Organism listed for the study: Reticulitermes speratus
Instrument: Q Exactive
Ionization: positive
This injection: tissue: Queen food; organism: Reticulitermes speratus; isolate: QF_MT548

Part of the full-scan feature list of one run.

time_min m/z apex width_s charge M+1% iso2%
11.33 305.8989 6.8e4 17 - - -
11.33 332.9105 6.0e4 17 - - -
11.33 331.9152 5.7e4 18 - - -
11.33 354.9322 5.6e4 7 - - -
11.33 392.9937 5.0e4 9 - - -
11.33 364.9618 4.0e4 18 - - -
11.33 363.7892 4.0e4 13 - - -
11.33 336.9666 3.9e4 18 - - -
11.33 359.8184 3.1e4 25 - - -
11.33 492.7493 2.7e4 75 - - -
11.33 375.8630 2.7e4 25 - - -
11.33 319.9639 2.5e4 60 - - -
11.33 336.9552 2.4e4 123 - - -
11.33 387.1467 2.3e4 47 - - -
11.40 304.3078 5.4e4 19 - - -
11.50 515.7397 2.4e4 21 - - -
11.50 490.3180 2.4e4 50 - - -
11.50 466.7997 2.3e4 95 - - -
11.55 494.2499 5.1e4 1047 - - -
11.60 305.2325 3.6e4 9 - - -
11.63 415.2381 2.9e4 8 - - -
11.68 304.1989 6.0e4 14 - - -
11.72 405.8208 2.8e4 12 - - -
11.72 431.7777 2.3e4 12 - - -
11.78 378.9779 5.0e4 9 - - -
11.78 501.8079 2.7e4 15 - - -
11.78 357.2359 2.5e4 118 - - -
11.78 305.2688 2.4e4 33 - - -
11.81 304.3028 6.9e4 15 1 17 -
11.83 311.2939 9.3e4 11 1 21 -
11.83 328.3208 5.6e4 10 - - -
11.91 304.1896 7.3e4 22 - - -
11.91 304.2980 5.2e4 14 - - -
11.93 304.3134 3.3e4 63 - - -
11.96 369.8082 2.5e4 105 - - -
11.99 347.9462 1.4e5 15 - - -
11.99 305.8988 6.0e4 15 - - -
11.99 318.8869 4.7e4 10 - - -
11.99 304.2005 3.2e4 14 - - -
11.99 417.8468 2.6e4 10 - - -
